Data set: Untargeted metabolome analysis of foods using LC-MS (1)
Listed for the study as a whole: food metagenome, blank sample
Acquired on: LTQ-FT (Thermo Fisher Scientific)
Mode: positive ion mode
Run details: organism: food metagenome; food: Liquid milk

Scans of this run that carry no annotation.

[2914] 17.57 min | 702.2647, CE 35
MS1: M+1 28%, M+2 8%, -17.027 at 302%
No. m/z I
1 515.074 50.6
2 583.445 100.0
3 684.485 84.7

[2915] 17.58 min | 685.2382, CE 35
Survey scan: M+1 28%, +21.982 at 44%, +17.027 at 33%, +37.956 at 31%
No. m/z I
1 326.962 12.0
2 342.945 42.0
3 396.079 19.9
4 415.685 25.8
5 495.308 27.5
6 505.053 19.7
7 529.973 20.8
8 641.008 52.9
9 651.018 24.7
10 668.945 100.0

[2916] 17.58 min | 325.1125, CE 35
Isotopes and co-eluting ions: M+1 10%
No. m/z I
1 162.916 8.1
2 212.073 2.2
3 213.221 2.1
4 268.149 100.0
5 269.144 70.7
6 270.992 3.1
7 288.949 6.9
8 306.940 3.3

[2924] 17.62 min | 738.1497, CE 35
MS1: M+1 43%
No. m/z I
1 360.098 3.5
2 378.052 6.4
3 396.056 8.1
4 437.967 2.1
5 456.115 100.0
6 601.186 10.2
7 648.318 5.0
8 677.864 8.0
9 678.951 11.5
10 720.170 32.2

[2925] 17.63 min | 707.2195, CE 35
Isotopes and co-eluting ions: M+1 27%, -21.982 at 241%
No. m/z I
1 365.152 100.0
2 366.303 92.5

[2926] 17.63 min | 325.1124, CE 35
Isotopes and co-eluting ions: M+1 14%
No. m/z I
1 162.856 6.2
2 212.148 4.4
3 268.144 100.0
4 269.248 61.9
5 271.066 2.8
6 288.734 7.2
7 307.091 2.6

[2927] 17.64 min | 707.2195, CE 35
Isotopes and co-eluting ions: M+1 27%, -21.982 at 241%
No. m/z I
1 277.143 3.4
2 348.659 7.3
3 365.049 14.3
4 366.215 11.1
5 367.112 20.9
6 409.292 2.1
7 456.527 2.3
8 462.970 2.4
9 475.115 5.1
10 487.466 9.3
11 492.705 6.3
12 493.352 6.6
13 510.943 44.6
14 529.230 6.5
15 589.135 4.3
16 649.304 18.4
17 654.999 4.9
18 673.241 27.4
19 691.107 100.0

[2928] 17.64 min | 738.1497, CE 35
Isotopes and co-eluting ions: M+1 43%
No. m/z I
1 277.060 7.6
2 319.090 4.2
3 397.076 17.8
4 409.259 4.0
5 438.131 2.8
6 439.243 3.7
7 456.207 17.3
8 457.170 16.0
9 468.954 5.3
10 486.957 2.5
11 507.554 4.0
12 511.320 2.9
13 529.099 2.4
14 538.185 5.4
15 558.680 4.8
16 577.046 19.0
17 619.040 100.0
18 649.110 9.4
19 679.200 11.9
20 720.461 8.3
21 721.187 12.6

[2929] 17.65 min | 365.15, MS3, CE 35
No. m/z I
1 102.069 18.1
2 202.890 6.8
3 304.926 100.0
4 306.180 62.1
5 347.370 25.4
6 348.176 57.1

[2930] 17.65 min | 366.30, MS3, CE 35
No. m/z I
1 203.310 12.5
2 305.273 13.7
3 306.098 100.0
4 348.242 72.1
5 357.608 4.8

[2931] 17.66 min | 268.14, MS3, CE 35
No. m/z I
1 90.712 4.5
2 185.349 5.7
3 212.017 100.0
4 252.286 3.5

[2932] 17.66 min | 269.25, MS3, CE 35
No. m/z I
1 66.280 9.0
2 182.987 2.2
3 212.123 24.6
4 213.102 100.0
5 253.198 7.1

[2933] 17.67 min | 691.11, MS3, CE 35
No. m/z I
1 331.226 100.0
2 349.255 8.6
3 511.181 62.5
4 529.116 68.0
5 547.683 17.2
6 599.053 28.0

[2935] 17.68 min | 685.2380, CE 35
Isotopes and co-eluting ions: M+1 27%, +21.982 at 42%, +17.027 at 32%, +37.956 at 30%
No. m/z I
1 324.902 73.6
2 342.844 38.2
3 486.790 22.8
4 504.893 40.5
5 649.117 70.1
6 665.863 38.0
7 666.952 100.0

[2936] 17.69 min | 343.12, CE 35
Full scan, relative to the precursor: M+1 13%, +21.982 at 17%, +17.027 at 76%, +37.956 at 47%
No. m/z I
1 162.943 19.3
2 307.057 2.8
3 324.381 8.8
4 325.010 100.0

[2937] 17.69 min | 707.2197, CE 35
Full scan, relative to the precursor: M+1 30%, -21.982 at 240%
No. m/z I
1 365.177 100.0

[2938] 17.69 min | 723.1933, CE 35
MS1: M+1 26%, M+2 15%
No. m/z I
1 381.235 100.0

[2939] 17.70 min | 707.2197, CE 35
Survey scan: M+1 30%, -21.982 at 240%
No. m/z I
1 291.998 2.5
2 365.241 100.0
3 366.178 95.1
4 430.031 4.2
5 587.759 4.2

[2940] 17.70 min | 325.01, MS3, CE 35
No. m/z I
1 163.038 100.0
2 270.861 29.9

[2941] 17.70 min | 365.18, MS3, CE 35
No. m/z I
1 185.071 10.1
2 203.192 9.2
3 245.107 3.0
4 305.173 100.0
5 347.176 75.6

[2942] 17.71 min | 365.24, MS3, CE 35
No. m/z I
1 332.189 23.1
2 348.197 100.0

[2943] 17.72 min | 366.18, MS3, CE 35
No. m/z I
1 203.352 14.1
2 306.145 29.5
3 348.007 100.0

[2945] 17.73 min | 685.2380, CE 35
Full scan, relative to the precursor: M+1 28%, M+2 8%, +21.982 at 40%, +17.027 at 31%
No. m/z I
1 324.984 79.1
2 343.120 43.1
3 486.518 87.5
4 504.973 34.3
5 613.013 39.6
6 648.121 15.1
7 666.435 35.3
8 667.069 100.0
9 668.067 59.4

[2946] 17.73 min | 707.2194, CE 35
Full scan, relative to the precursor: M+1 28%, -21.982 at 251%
No. m/z I
1 306.110 3.4
2 365.194 100.0

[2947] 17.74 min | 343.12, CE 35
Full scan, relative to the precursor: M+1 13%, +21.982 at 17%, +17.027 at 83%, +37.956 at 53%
No. m/z I
1 144.956 9.6
2 162.937 22.5
3 270.707 3.0
4 289.031 2.1
5 306.067 2.1
6 306.910 3.7
7 324.375 15.2
8 325.015 100.0

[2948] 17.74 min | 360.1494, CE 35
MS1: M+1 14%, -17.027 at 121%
No. m/z I
1 324.917 6.7
2 342.921 100.0

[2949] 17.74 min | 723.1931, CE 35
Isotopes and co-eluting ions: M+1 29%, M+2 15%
No. m/z I
1 418.860 100.0
2 667.776 9.4

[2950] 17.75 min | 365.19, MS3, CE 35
No. m/z I
1 203.208 5.3
2 245.118 14.3
3 305.219 100.0
4 335.184 23.3
5 347.181 66.4

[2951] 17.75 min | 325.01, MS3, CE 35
No. m/z I
1 163.250 100.0
2 271.235 96.3
3 307.063 42.5

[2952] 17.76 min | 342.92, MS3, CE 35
No. m/z I
1 180.541 7.8
2 324.926 100.0
